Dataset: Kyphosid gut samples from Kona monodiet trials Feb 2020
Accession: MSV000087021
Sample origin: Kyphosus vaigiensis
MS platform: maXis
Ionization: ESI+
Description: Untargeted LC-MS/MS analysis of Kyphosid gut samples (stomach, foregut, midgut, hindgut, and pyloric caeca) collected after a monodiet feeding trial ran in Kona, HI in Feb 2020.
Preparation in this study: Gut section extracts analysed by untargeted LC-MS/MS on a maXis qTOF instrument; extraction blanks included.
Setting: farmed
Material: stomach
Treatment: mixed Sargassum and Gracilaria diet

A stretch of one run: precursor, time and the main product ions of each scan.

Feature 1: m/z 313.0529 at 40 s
strong (>30%): 133.035 151.001 173.030 175.045 187.046
medium (5-30%): 115.025 116.024 145.036 151.045 152.999 155.020 157.033 169.011 171.008 177.047 185.030 188.048 189.059 190.990 217.056 238.119 270.979

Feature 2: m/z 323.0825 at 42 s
strong (>30%): 133.034 155.020 161.030 173.029 175.045 187.045
medium (5-30%): 115.024 129.005 131.020 135.033 139.023 147.014 151.046 156.020 157.018 157.034 162.030 163.027 177.042 201.062 217.054 231.037

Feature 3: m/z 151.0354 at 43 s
strong (>30%): 86.994 105.004 110.009 128.018
medium (5-30%): 82.015 83.015 87.995 88.992 96.990 100.025 101.028 106.005 111.009 118.035 123.015 129.020 146.030

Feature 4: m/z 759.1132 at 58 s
strong (>30%): 121.065 622.029
medium (5-30%): 138.091 623.031
weak (<5%): 122.068 139.094 540.003 624.038

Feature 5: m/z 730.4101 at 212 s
strong (>30%): 200.102 230.112 271.139 299.171 301.150 343.199 429.207 542.294 613.329 730.411
medium (5-30%): 159.078 254.148 272.157 300.158 317.181 328.163 388.218 414.233 431.260 500.246 543.301 614.331

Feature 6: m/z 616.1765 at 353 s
strong (>30%): 557.164 616.179
medium (5-30%): 393.976 477.992 540.007 555.169 558.006 558.172 614.181
weak (<5%): 455.988

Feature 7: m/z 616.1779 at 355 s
strong (>30%): 557.165 616.174
medium (5-30%): 393.972 477.984 498.151 540.005 555.167 558.016 558.167 559.172 614.177

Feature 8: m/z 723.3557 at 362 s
strong (>30%): 723.357
medium (5-30%): 561.304
weak (<5%): 184.073 398.243 421.133 562.310

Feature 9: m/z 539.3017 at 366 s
strong (>30%): 184.073
medium (5-30%): 86.097 104.108 441.336 459.344
weak (<5%): 125.001 185.076 258.112 423.329 442.336 460.348 461.351 524.313

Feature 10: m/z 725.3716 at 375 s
strong (>30%): 725.373
medium (5-30%): 184.072 563.319
weak (<5%): 546.255 723.354

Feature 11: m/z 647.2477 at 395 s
strong (>30%): 647.247
medium (5-30%): 270.985
weak (<5%): 184.074 198.966 513.303

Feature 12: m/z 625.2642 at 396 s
strong (>30%): 622.029
medium (5-30%): 540.006 623.031
weak (<5%): 184.073 331.952 351.960 393.970 399.250 400.255 413.979 415.974 455.989 475.993 477.990 478.990 541.009 558.017

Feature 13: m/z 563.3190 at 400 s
strong (>30%): 563.319
medium (5-30%): 561.300

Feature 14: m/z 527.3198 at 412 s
strong (>30%): 527.319
weak (<5%): 184.073 185.077 389.304

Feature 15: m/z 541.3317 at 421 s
strong (>30%): 541.333
medium (5-30%): 184.072 200.952

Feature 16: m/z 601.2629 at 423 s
strong (>30%): 601.263
medium (5-30%): 270.983 288.995 345.020
weak (<5%): 119.085 200.951 228.976 271.987 346.022 379.285

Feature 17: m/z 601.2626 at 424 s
strong (>30%): 601.263
medium (5-30%): 270.986 345.024
weak (<5%): 135.004 168.954 198.965 200.953 228.974 288.998 291.001 346.031

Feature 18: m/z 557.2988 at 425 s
strong (>30%): 239.236 313.273
medium (5-30%): 95.088 109.101 137.132 151.147 240.239 257.245 279.159 314.276 331.283
weak (<5%): 85.101 99.116 123.117 127.149 195.000 218.918 275.254 301.140

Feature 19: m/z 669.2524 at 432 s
strong (>30%): 601.263 602.264
medium (5-30%): 135.003 184.073 200.952 603.252

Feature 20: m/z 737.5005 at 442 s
strong (>30%): 737.503
medium (5-30%): 184.073
weak (<5%): 185.075 200.951 601.267

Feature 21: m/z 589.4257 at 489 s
strong (>30%): 589.428
weak (<5%): 558.015

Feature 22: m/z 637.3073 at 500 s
strong (>30%): 393.087 525.182 581.241 582.247
medium (5-30%): 337.023 394.088 469.116 526.186 637.306
weak (<5%): 147.113 189.163 239.046 338.025 355.031 470.120 527.187 583.252

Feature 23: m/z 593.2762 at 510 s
strong (>30%): 593.276
medium (5-30%): 533.257 534.258
weak (<5%): 184.892 252.878 473.243 505.232

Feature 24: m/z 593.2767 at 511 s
strong (>30%): 593.277
medium (5-30%): 135.000 252.874 533.257

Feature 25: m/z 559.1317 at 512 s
strong (>30%): 559.131
medium (5-30%): 184.891
weak (<5%): 301.207 377.200

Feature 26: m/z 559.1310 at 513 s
strong (>30%): 559.130
weak (<5%): 128.953 184.891

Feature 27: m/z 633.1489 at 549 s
strong (>30%): 633.150
weak (<5%): 145.050 184.890 200.952 284.815

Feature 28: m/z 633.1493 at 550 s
strong (>30%): 633.151
medium (5-30%): 145.050 184.889 226.876 264.268 294.864
weak (<5%): 162.906

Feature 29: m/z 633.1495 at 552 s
strong (>30%): 633.150
weak (<5%): 145.048 184.889 223.067 264.265 284.811 346.785 347.094 357.063

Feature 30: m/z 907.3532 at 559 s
strong (>30%): 907.350
weak (<5%): 184.070

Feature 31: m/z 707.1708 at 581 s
strong (>30%): 707.168
medium (5-30%): 184.073
weak (<5%): 162.049 185.075 284.814 357.061 705.620

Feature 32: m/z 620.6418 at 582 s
strong (>30%): 477.990 540.006 558.017
medium (5-30%): 289.944 331.956 351.959 393.969 413.977 415.971 455.986 475.993 478.989 541.007
weak (<5%): 290.927 291.940 329.959 349.963 353.957 373.965 395.966 457.983 559.020

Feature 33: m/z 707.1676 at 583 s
strong (>30%): 707.169
medium (5-30%): 184.074
weak (<5%): 225.059 284.818

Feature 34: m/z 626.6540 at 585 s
strong (>30%): 190.901 623.032 624.033
medium (5-30%): 191.900 264.267 394.979 415.977 477.992 541.004 542.010 559.020 622.029 625.037
weak (<5%): 477.002

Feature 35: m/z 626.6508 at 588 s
strong (>30%): 623.030 624.034
medium (5-30%): 190.900 191.901 284.819 311.294 341.243 382.332 393.969 476.995 478.995 541.007 542.006 559.022 560.018 622.025 625.041
weak (<5%): 184.891 188.906 331.959 416.980 540.011

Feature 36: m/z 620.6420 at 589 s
strong (>30%): 477.989 540.006 558.017
medium (5-30%): 291.939 331.953 351.960 393.970 413.976 415.972 455.987 457.982 475.994 541.012
weak (<5%): 287.946 289.944 290.927 352.944 353.954 373.962 391.973 395.967 559.016

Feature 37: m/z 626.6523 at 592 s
strong (>30%): 190.902 623.035 624.035
medium (5-30%): 191.902 476.995 478.996 540.003 541.010 559.035 560.018 625.040
weak (<5%): 247.930 269.936 331.954 342.774 394.974 477.987 479.992 542.009

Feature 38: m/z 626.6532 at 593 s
strong (>30%): 190.901 623.032 624.032
medium (5-30%): 184.888 311.297 393.969 457.989 477.992 478.997 541.004 559.014 622.026 625.037
weak (<5%): 289.942 394.973 416.968 456.988 458.979 540.001 560.025

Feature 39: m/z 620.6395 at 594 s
strong (>30%): 477.988 540.005 558.018
medium (5-30%): 289.941 331.953 351.959 393.970 413.977 415.972 455.987 457.980 475.994 541.007
weak (<5%): 125.993 284.812 287.949 290.926 329.958 333.950 373.962 395.966 478.990

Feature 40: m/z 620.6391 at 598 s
strong (>30%): 477.990 540.006 558.017
medium (5-30%): 287.947 289.942 331.952 351.958 393.969 413.976 415.972 455.987 457.983 475.993 541.008
weak (<5%): 125.991 204.974 269.938 291.937 329.957 333.948 352.943 478.989

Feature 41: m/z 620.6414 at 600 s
strong (>30%): 477.989 540.007 558.016
medium (5-30%): 269.936 289.942 331.954 351.959 373.962 393.971 413.976 415.974 455.988 457.986 475.995 478.987 541.008
weak (<5%): 125.991 284.814 290.929 329.957 333.950 395.968

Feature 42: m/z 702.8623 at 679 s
strong (>30%): 226.951
medium (5-30%): 90.978 158.964 200.952 227.953 294.937 362.925
weak (<5%): 161.018 162.049 298.023 430.913

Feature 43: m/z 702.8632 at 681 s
strong (>30%): 226.951
medium (5-30%): 90.978 158.963 294.938 362.926 430.913
weak (<5%): 200.952 227.952 336.930

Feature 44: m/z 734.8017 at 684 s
strong (>30%): 226.951
medium (5-30%): 90.977 158.964 294.939 362.927
weak (<5%): 200.953 227.954 228.960 252.873 324.902 392.889 430.910 673.499 691.511

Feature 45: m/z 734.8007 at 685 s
strong (>30%): 226.952
medium (5-30%): 90.977 158.964 362.924 430.913
weak (<5%): 200.953 227.956 228.959 256.959 294.940 392.882 673.497 691.511 692.529

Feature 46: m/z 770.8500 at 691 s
strong (>30%): 226.951
medium (5-30%): 158.964 294.940 362.927 430.913
weak (<5%): 90.978 200.950 227.954 298.023 364.930 431.913 432.920

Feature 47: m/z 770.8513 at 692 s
strong (>30%): 226.951
medium (5-30%): 158.965 200.952 227.954 294.940 362.926 430.913
weak (<5%): 90.978 162.051 228.960 336.926 363.929 431.923 498.896

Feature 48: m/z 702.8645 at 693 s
strong (>30%): 226.951
medium (5-30%): 90.978 158.964 227.955 362.927
weak (<5%): 162.051 200.952 294.939 363.929 365.981 430.913 498.898

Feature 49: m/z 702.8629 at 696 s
strong (>30%): 226.951
medium (5-30%): 90.978 158.964 294.938 362.927 430.914
weak (<5%): 159.967 162.051 200.951 227.955 228.957 298.027

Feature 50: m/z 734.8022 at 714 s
strong (>30%): 226.951
medium (5-30%): 90.977 158.964 294.939 362.926 430.912
weak (<5%): 227.954 228.961 256.959 324.897 392.880 498.903 673.499 691.506 692.504

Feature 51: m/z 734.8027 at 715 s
strong (>30%): 226.951
medium (5-30%): 90.978 158.964 362.925 430.916
weak (<5%): 135.002 200.952 227.955 294.935 298.972 392.885 460.868 498.896 566.891 673.503 691.514 692.509

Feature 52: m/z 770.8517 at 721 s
strong (>30%): 226.951
medium (5-30%): 158.964 294.939 362.925 430.912
weak (<5%): 90.977 227.954 228.956 298.022 363.927 498.898

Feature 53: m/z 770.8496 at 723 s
strong (>30%): 226.951
medium (5-30%): 158.964 294.938 362.926 430.913
weak (<5%): 90.977 200.953 227.954 498.897 566.884

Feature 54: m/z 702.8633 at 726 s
strong (>30%): 226.951
medium (5-30%): 90.977 158.964 294.938 362.926
weak (<5%): 227.954 228.951 363.926 430.912

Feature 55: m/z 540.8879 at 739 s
strong (>30%): 200.951
medium (5-30%): 90.976 135.005 201.957 226.951 270.984 282.281 283.279 539.282
weak (<5%): 347.097

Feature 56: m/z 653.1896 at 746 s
strong (>30%): 158.964 200.952 226.951 336.926 653.190
medium (5-30%): 90.978 174.953 242.940 310.930 347.093 362.927 378.916 404.915 472.902
weak (<5%): 216.932 227.954 268.943 326.914 329.089 348.100 394.893 462.888

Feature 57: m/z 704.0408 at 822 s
strong (>30%): 644.012
medium (5-30%): 84.082 602.017 645.015
weak (<5%): 701.968

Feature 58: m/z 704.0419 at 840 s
strong (>30%): 644.011
medium (5-30%): 602.026 622.041 645.013
